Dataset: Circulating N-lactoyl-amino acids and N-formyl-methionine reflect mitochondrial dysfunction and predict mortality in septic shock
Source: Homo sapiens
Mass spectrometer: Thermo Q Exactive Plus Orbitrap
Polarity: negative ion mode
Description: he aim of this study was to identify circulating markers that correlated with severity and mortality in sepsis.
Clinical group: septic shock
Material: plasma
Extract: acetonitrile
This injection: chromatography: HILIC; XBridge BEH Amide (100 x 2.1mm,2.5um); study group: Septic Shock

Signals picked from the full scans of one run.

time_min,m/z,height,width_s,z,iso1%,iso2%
5.35,160.062,3.4e5,5,-,-,-
5.35,133.014,2.4e5,23,-,-,-
5.35,157.062,2.2e5,5,-,-,-
5.35,251.077,1.4e5,6,-,-,-
5.35,320.997,1.2e5,7,-,-,-
5.35,92.026,8.6e4,10,-,-,-
5.37,394.135,9.3e5,5,-,-,-
5.37,242.108,3.0e5,5,-,-,-
5.37,307.084,8.3e4,5,-,-,-
5.37,311.098,5.3e4,5,-,-,-
5.39,236.861,2.6e5,5,-,-,-
5.39,94.981,2.3e5,15,-,-,-
5.39,116.959,2.2e5,4,-,-,-
5.39,334.838,1.5e5,4,-,-,-
5.39,196.983,5.1e4,5,-,-,-
5.39,72.970,4.4e4,6,-,-,-
5.41,479.154,3.9e5,4,-,-,-
5.41,220.095,2.7e5,5,-,-,-
5.41,269.088,2.5e5,6,-,-,-
5.41,95.986,8.5e4,5,-,-,-
5.41,254.891,7.6e4,5,-,-,-
5.41,546.823,7.5e4,7,-,-,-
5.41,147.947,7.1e4,6,-,-,-
5.41,134.036,4.7e4,7,-,-,-
5.43,337.054,9.7e5,6,1,11,-
5.43,119.017,8.1e5,9,-,-,-
5.43,343.074,5.8e5,6,-,-,-
5.43,238.093,4.3e5,7,-,-,-
5.43,277.033,2.5e5,6,-,-,-
5.43,435.031,2.3e5,6,-,-,-
5.43,217.012,1.9e5,6,-,-,-
5.43,127.051,1.5e5,5,-,-,-
5.43,441.051,1.4e5,6,-,-,-
5.43,200.033,1.2e5,6,-,-,-
5.43,258.945,7.1e4,5,-,-,-
5.43,118.051,6.8e4,8,-,-,-
5.45,397.171,7.4e5,6,-,-,-
5.45,187.001,6.0e5,14,-,-,-
5.45,157.001,5.3e5,12,-,-,-
5.45,435.127,3.9e5,6,-,-,-
5.45,190.011,2.9e5,8,-,-,-
5.45,143.970,2.2e5,13,-,-,-
5.45,144.973,2.0e5,15,-,-,-
5.45,168.991,1.6e5,6,-,-,-
5.45,283.053,1.4e5,5,-,-,-
5.45,134.944,1.2e5,10,-,-,-
5.45,436.946,1.0e5,7,-,-,-
5.45,214.049,1.0e5,5,-,-,-
5.45,233.007,9.7e4,10,-,-,-
5.45,90.010,8.6e4,15,-,-,-
5.45,129.967,5.7e4,6,-,-,-
5.47,335.930,8.7e5,10,-,-,-
5.47,490.857,7.6e5,14,-,-,-
5.47,238.994,4.4e5,13,-,-,-
5.47,338.929,3.8e5,12,-,-,-
5.47,492.855,2.9e5,14,-,-,-
5.47,198.082,2.4e5,6,-,-,-
5.47,436.906,2.1e5,12,-,-,-
5.47,158.982,2.1e5,12,-,-,-
5.47,532.924,2.0e5,6,-,-,-
5.47,882.765,1.9e5,7,-,-,-
5.47,412.907,1.4e5,13,-,-,-
5.47,240.952,1.4e5,12,-,-,-
5.47,531.883,1.4e5,7,-,-,-
5.47,690.810,1.3e5,9,-,-,-
5.47,293.919,1.3e5,13,-,-,-
5.47,844.828,1.1e5,5,-,-,-
5.47,212.033,1.1e5,6,-,-,-
5.47,392.938,1.1e5,13,-,-,-
5.47,884.762,9.9e4,8,-,-,-
5.47,742.777,9.8e4,7,-,-,-
5.47,980.742,9.1e4,5,-,-,-
5.47,534.883,8.0e4,6,-,-,-
5.47,296.919,7.8e4,12,-,-,-
5.47,510.885,7.4e4,12,-,-,-
5.47,356.923,7.0e4,12,-,-,-
5.47,340.927,6.9e4,8,-,-,-
5.47,130.931,5.9e4,6,-,-,-
5.49,686.811,9.9e5,10,1,17,50
5.49,588.834,8.3e5,13,1,14,40
5.49,452.902,8.0e5,12,1,14,33
5.49,550.878,7.3e5,10,1,11,30
5.49,744.853,6.6e5,6,1,16,39
5.49,336.971,6.4e5,10,-,-,-
5.49,391.101,5.7e5,5,-,-,-
5.49,784.788,5.6e5,6,1,29,49
5.49,97.977,5.3e5,13,-,-,-
5.49,356.940,5.2e5,9,-,-,-
5.49,648.854,4.5e5,7,-,-,-
5.49,454.919,4.3e5,9,-,-,-
5.49,354.925,4.3e5,13,-,-,-
5.49,604.866,3.9e5,12,-,-,-
5.49,433.906,3.9e5,7,-,-,-
5.49,132.946,3.9e5,13,-,-,-
5.49,187.109,3.7e5,3,-,-,-
5.49,434.948,3.6e5,12,-,-,-
5.49,237.953,3.1e5,10,-,-,-
5.49,160.968,2.5e5,17,-,-,-
5.49,552.896,2.5e5,7,-,-,-
5.49,842.829,2.3e5,5,-,-,-
5.49,337.928,2.2e5,9,-,-,-
5.49,158.983,2.0e5,9,-,-,-
5.49,650.852,2.0e5,10,-,-,-
5.49,606.863,1.8e5,10,-,-,-
5.49,650.875,1.3e5,6,-,-,-
5.49,391.896,1.2e5,9,-,-,-
5.49,338.969,1.2e5,10,-,-,-
5.49,393.883,1.2e5,14,-,-,-
5.49,115.984,1.0e5,19,-,-,-
5.49,435.905,9.1e4,8,-,-,-
5.49,630.902,8.4e4,6,-,-,-
5.49,982.736,8.4e4,8,-,-,-
5.49,328.900,5.6e4,9,-,-,-
5.51,326.005,4.8e5,5,-,-,-
5.51,238.026,4.8e5,3,-,-,-
5.51,256.947,4.6e5,14,-,-,-
5.51,423.982,3.9e5,5,-,-,-
5.51,128.035,2.3e5,7,-,-,-
5.51,675.903,1.6e5,5,-,-,-
5.51,816.824,1.4e5,5,-,-,-
5.51,171.006,1.2e5,14,-,-,-
5.51,155.924,1.1e5,12,-,-,-
5.51,159.056,1.0e5,14,-,-,-
5.51,122.960,9.6e4,13,-,-,-
5.51,258.964,8.9e4,10,-,-,-
5.51,314.931,8.3e4,12,-,-,-
5.51,199.038,8.2e4,13,-,-,-
5.53,173.053,9.9e5,6,-,-,-
5.53,172.012,8.4e5,6,-,-,-
5.53,514.995,8.3e5,5,-,-,-
5.53,342.971,8.1e5,6,-,-,-
5.53,319.041,7.3e5,5,-,-,-
5.53,511.985,6.6e5,5,-,-,-
5.53,440.948,6.0e5,6,-,-,-
5.53,577.926,5.5e5,5,1,22,36
5.53,257.055,4.8e5,5,-,-,-
5.53,678.913,4.7e5,6,-,-,-
5.53,175.012,4.7e5,6,-,-,-
5.53,170.033,4.6e5,6,-,-,-
5.53,191.007,4.5e5,6,-,-,-
5.53,170.043,4.4e5,6,-,-,-
5.53,538.925,4.1e5,5,-,-,-
5.53,339.961,3.9e5,5,-,-,-
5.53,582.934,3.8e5,7,-,-,-
5.53,92.048,3.8e5,6,-,-,-
5.53,169.002,3.4e5,6,-,-,-
5.53,93.055,3.2e5,6,-,-,-
5.53,268.104,3.2e5,9,-,-,-
5.53,219.038,3.1e5,6,-,-,-
5.53,326.940,2.9e5,6,-,-,-
5.53,437.938,2.8e5,5,-,-,-
5.53,285.993,2.6e5,5,-,-,-
5.53,187.997,2.6e5,6,-,-,-
5.53,244.994,2.5e5,6,-,-,-
5.53,718.848,2.4e5,5,-,-,-
5.53,424.917,2.1e5,6,-,-,-
5.53,513.983,2.1e5,5,-,-,-
5.53,190.024,1.8e5,6,-,-,-
5.53,484.938,1.7e5,6,-,-,-
5.53,323.930,1.4e5,6,-,-,-
5.53,421.907,1.4e5,6,-,-,-
5.53,522.894,1.4e5,7,-,-,-
5.53,715.838,1.3e5,5,-,-,-
5.53,776.889,1.2e5,5,-,-,-
5.53,367.966,1.2e5,6,-,-,-
5.53,369.008,1.2e5,5,-,-,-
5.53,167.023,1.1e5,5,-,-,-
5.53,286.001,1.1e5,6,-,-,-
5.53,592.831,8.4e4,12,-,-,-
5.53,535.915,8.1e4,6,-,-,-
5.53,396.858,5.9e4,15,-,-,-
5.55,271.114,8.8e5,10,-,-,-
5.55,309.119,8.7e5,5,1,24,-
5.55,347.075,4.0e5,5,-,-,-
5.55,147.017,3.6e5,6,-,-,-
5.55,144.007,1.6e5,5,-,-,-
5.55,172.001,1.5e5,10,-,-,-
5.55,222.048,1.4e5,5,-,-,-
5.55,620.870,1.3e5,6,-,-,-
5.55,158.068,7.9e4,13,-,-,-
5.55,113.000,7.3e4,15,-,-,-
5.55,590.812,6.1e4,16,-,-,-
5.55,490.915,5.2e4,14,-,-,-
5.57,156.982,9.8e5,12,-,-,-
5.57,157.057,9.5e5,6,-,-,-
5.57,257.066,8.8e5,6,-,-,-
5.57,326.016,8.7e5,5,-,-,-
5.57,423.994,8.3e5,5,-,-,-
5.57,168.018,4.8e5,5,-,-,-
5.57,263.095,3.9e5,5,-,-,-
5.57,521.971,3.2e5,5,-,-,-
5.57,265.093,3.1e5,5,-,-,-
5.57,265.995,2.8e5,6,-,-,-
5.57,363.973,2.5e5,5,-,-,-
5.57,425.992,1.9e5,5,-,-,-
5.57,214.956,1.8e5,16,-,-,-
5.57,214.023,1.0e5,5,-,-,-
5.57,141.955,8.2e4,15,-,-,-
5.59,394.878,3.5e5,15,-,-,-
5.59,168.078,2.3e5,10,-,-,-
5.59,201.088,1.3e5,6,-,-,-
5.59,230.019,1.2e5,3,-,-,-
5.59,266.055,1.2e5,6,-,-,-
5.59,267.091,1.1e5,8,-,-,-
5.59,644.800,9.2e4,14,-,-,-
5.59,156.012,7.7e4,9,-,-,-
5.59,270.130,7.4e4,7,-,-,-
5.59,492.837,6.8e4,7,-,-,-
5.59,120.038,6.5e4,9,-,-,-
5.59,97.965,6.5e4,19,-,-,-
5.59,223.082,6.3e4,7,-,-,-
5.59,134.047,6.0e4,8,-,-,-
5.60,179.038,9.9e5,5,-,-,-
5.60,156.927,6.6e5,6,-,-,-
5.60,201.125,6.3e5,5,-,-,-
5.60,238.093,4.3e5,6,-,-,-
5.60,156.967,3.1e5,14,-,-,-
5.60,311.099,2.9e5,5,-,-,-
5.60,116.978,2.7e5,19,-,-,-
5.60,244.113,2.5e5,6,-,-,-
5.60,350.870,2.4e5,9,-,-,-
5.60,265.075,1.3e5,10,-,-,-
5.60,394.859,1.2e5,17,-,-,-
5.60,215.015,1.0e5,7,-,-,-
5.60,90.010,7.9e4,8,-,-,-
5.60,181.061,6.6e4,6,-,-,-
5.60,84.029,6.1e4,8,-,-,-
5.60,120.017,5.4e4,7,-,-,-
5.60,83.027,4.7e4,6,-,-,-
5.62,248.065,8.0e5,4,-,-,-
5.62,173.093,6.1e5,6,-,-,-
5.62,277.134,5.7e5,9,-,-,-
5.62,252.893,4.7e5,8,-,-,-
5.62,286.060,4.2e5,5,1,33,-
5.62,292.081,2.5e5,4,-,-,-
5.62,274.124,2.3e5,9,-,-,-
5.62,72.009,2.2e5,8,-,-,-
5.62,196.926,2.1e5,9,-,-,-
5.62,211.075,1.9e5,8,-,-,-
5.62,139.994,1.5e5,19,-,-,-
5.62,296.883,1.2e5,9,-,-,-
5.62,144.067,1.1e5,8,-,-,-
5.62,448.847,1.0e5,10,-,-,-
5.62,254.891,9.6e4,8,-,-,-
5.62,214.960,7.8e4,4,-,-,-
5.62,143.108,7.6e4,9,-,-,-
5.62,147.947,7.4e4,8,-,-,-
5.62,83.014,6.3e4,6,-,-,-
5.62,352.868,5.7e4,7,-,-,-
5.62,122.036,4.6e4,5,-,-,-
5.62,94.005,4.0e4,6,-,-,-
5.64,199.001,8.0e5,6,-,-,-
5.64,327.153,5.9e5,5,-,-,-
5.64,318.096,5.5e5,6,-,-,-
5.64,129.019,2.7e5,7,-,-,-
5.64,155.046,2.3e5,7,-,-,-
5.64,147.030,1.8e5,6,-,-,-
5.64,227.104,1.7e5,6,-,-,-
5.64,394.956,1.6e5,5,-,-,-
5.64,163.025,1.3e5,5,-,-,-
5.64,84.009,9.0e4,8,-,-,-
5.64,310.115,8.3e4,13,-,-,-
5.64,283.264,6.8e4,9,-,-,-
5.64,87.020,4.8e4,5,-,-,-
5.64,100.004,4.4e4,5,-,-,-
5.66,73.030,7.3e5,24,-,-,-
5.66,156.007,7.1e5,5,-,-,-
5.66,218.007,7.1e5,5,-,-,-
5.66,105.019,6.0e5,7,-,-,-
5.66,174.017,5.4e5,5,-,-,-
5.66,236.861,4.4e5,7,-,-,-
5.66,116.960,4.2e5,7,-,-,-
5.66,212.160,4.0e5,6,-,-,-
5.66,203.104,3.9e5,6,-,-,-
5.66,160.949,3.2e5,8,-,-,-
5.66,119.048,2.2e5,5,-,-,-
5.66,197.033,2.1e5,5,-,-,-
5.66,193.035,1.8e5,6,-,-,-
5.66,253.984,1.6e5,5,-,-,-
5.66,397.172,1.5e5,5,-,-,-
5.66,230.007,1.1e5,5,-,-,-
5.66,72.970,9.8e4,7,-,-,-
5.66,175.025,6.9e4,5,-,-,-
5.66,133.014,6.9e4,5,-,-,-
5.66,118.958,3.6e4,5,-,-,-
5.68,117.019,5.8e5,5,-,-,-
5.68,72.993,2.9e5,8,-,-,-
5.68,91.030,2.4e5,9,-,-,-
5.68,353.146,2.2e5,5,-,-,-
5.68,114.936,6.8e4,8,-,-,-
5.68,112.041,5.2e4,7,-,-,-
5.70,196.983,7.8e5,5,-,-,-
5.70,259.091,7.0e5,4,-,-,-
5.70,336.971,6.1e5,3,-,-,-
5.70,294.960,3.1e5,4,-,-,-
5.70,109.041,1.0e5,15,-,-,-
5.72,282.057,9.2e5,6,-,-,-
5.72,255.056,5.1e5,5,-,-,-
5.72,426.961,4.7e5,3,-,-,-
5.74,442.993,9.7e5,8,-,-,-
5.74,171.028,5.7e5,9,-,-,-
5.74,754.974,5.2e5,8,-,-,-
5.74,70.339,5.0e5,14,-,-,-
5.74,672.971,4.9e5,7,-,-,-
5.74,198.027,4.7e5,5,-,-,-
5.74,362.033,4.6e5,3,-,-,-
5.74,813.016,4.5e5,9,-,-,-
5.74,524.995,3.9e5,10,-,-,-
5.74,174.037,3.0e5,16,-,-,-
5.76,125.005,9.6e5,24,-,-,-
5.76,223.029,9.1e5,14,-,-,-
5.76,650.053,7.9e5,6,-,-,-
5.76,566.043,7.7e5,6,-,-,-
5.76,127.997,6.7e5,8,-,-,-
5.76,648.046,5.9e5,3,-,-,-
5.76,157.031,5.2e5,9,-,-,-
5.76,444.037,2.8e5,5,-,-,-
5.76,183.014,2.3e5,7,-,-,-
5.76,116.024,2.0e5,8,-,-,-
5.78,390.034,5.7e5,18,-,-,-
5.78,305.200,4.9e5,14,-,-,-
5.78,223.131,4.1e5,15,-,-,-
5.78,730.049,3.3e5,5,-,-,-
5.78,304.843,3.3e5,13,-,-,-
5.78,386.769,2.4e5,8,-,-,-
5.78,387.279,2.3e5,8,-,-,-
5.80,891.024,3.5e5,18,-,-,-
5.80,469.001,3.0e5,7,-,-,-
5.80,140.009,2.4e5,7,-,-,-
5.80,727.521,2.4e5,15,-,-,-
5.80,124.006,1.8e5,11,-,-,-
5.80,70.451,1.3e5,7,-,-,-
5.82,70.340,7.9e5,24,-,-,-
5.82,798.045,7.8e5,20,1,41,-
5.82,780.000,7.8e5,13,-,-,-
5.82,79.451,3.9e5,6,-,-,-
5.82,554.041,2.7e5,17,-,-,-
5.82,732.016,2.2e5,8,-,-,-
5.82,223.057,2.2e5,37,-,-,-
5.82,741.006,1.8e5,9,-,-,-
5.82,636.043,1.7e5,6,-,-,-
5.82,746.985,1.6e5,7,-,-,-
5.84,116.972,6.1e5,37,-,-,-
5.84,468.995,5.4e5,22,-,-,-
5.84,739.501,4.6e5,17,-,-,-
5.84,821.504,3.0e5,8,-,-,-
5.84,962.050,2.8e5,11,-,-,-
5.84,645.016,2.7e5,9,-,-,-
5.84,246.041,2.5e5,5,-,-,-
5.84,673.028,2.5e5,13,-,-,-
5.84,862.506,2.5e5,14,-,-,-
5.84,73.002,1.8e5,16,-,-,-
5.86,455.014,8.1e5,33,-,-,-
5.86,483.133,8.0e5,5,-,-,-
5.86,117.019,7.3e5,5,-,-,-
5.86,223.035,4.9e5,34,-,-,-
5.86,850.023,4.9e5,13,2,54,-
5.86,686.018,4.2e5,16,2,44,-
5.86,809.023,4.1e5,13,2,62,-
5.86,121.044,4.0e5,5,-,-,-
5.86,387.060,3.9e5,24,-,-,-
5.86,423.112,3.9e5,5,-,-,-
5.86,97.027,3.7e5,15,-,-,-
5.86,944.007,3.1e5,9,-,-,-
5.86,903.508,2.3e5,14,-,-,-
5.86,362.981,1.8e5,10,-,-,-
5.86,222.982,1.6e5,16,-,-,-
5.86,117.259,1.5e5,13,-,-,-
5.87,768.021,5.2e5,15,-,-,-
5.87,141.934,2.7e5,21,-,-,-
5.89,413.053,9.6e5,5,-,-,-
5.89,331.050,7.7e5,6,-,-,-
5.89,801.086,5.9e5,5,-,-,-
5.89,128.035,5.4e5,6,-,-,-
5.89,495.057,4.9e5,5,-,-,-
5.89,210.050,4.5e5,5,-,-,-
5.89,265.017,3.1e5,15,-,-,-
5.89,920.547,2.8e5,10,-,-,-
5.89,616.998,2.4e5,11,-,-,-
5.89,226.027,2.4e5,11,-,-,-
5.91,209.004,8.2e5,36,-,-,-
5.91,304.995,2.6e5,21,-,-,-
5.93,400.071,3.2e5,8,-,-,-
5.93,701.023,2.0e5,15,-,-,-
5.95,961.047,8.6e5,18,-,-,-
5.95,387.006,5.7e5,22,-,-,-
5.95,318.069,5.2e5,6,-,-,-
5.95,176.044,2.1e5,11,-,-,-
5.95,72.009,1.2e5,8,-,-,-
5.97,517.060,9.2e5,6,-,-,-
5.97,350.045,7.8e5,7,-,-,-
5.97,268.042,7.2e5,7,-,-,-
5.97,432.048,6.3e5,6,-,-,-
5.97,599.064,5.0e5,6,-,-,-
5.97,211.030,4.0e5,6,-,-,-
5.97,514.051,3.8e5,8,-,-,-
5.97,681.067,3.3e5,7,-,-,-
5.97,920.045,3.0e5,17,-,-,-
5.97,118.969,2.6e5,23,-,-,-
5.97,116.072,1.7e5,44,-,-,-
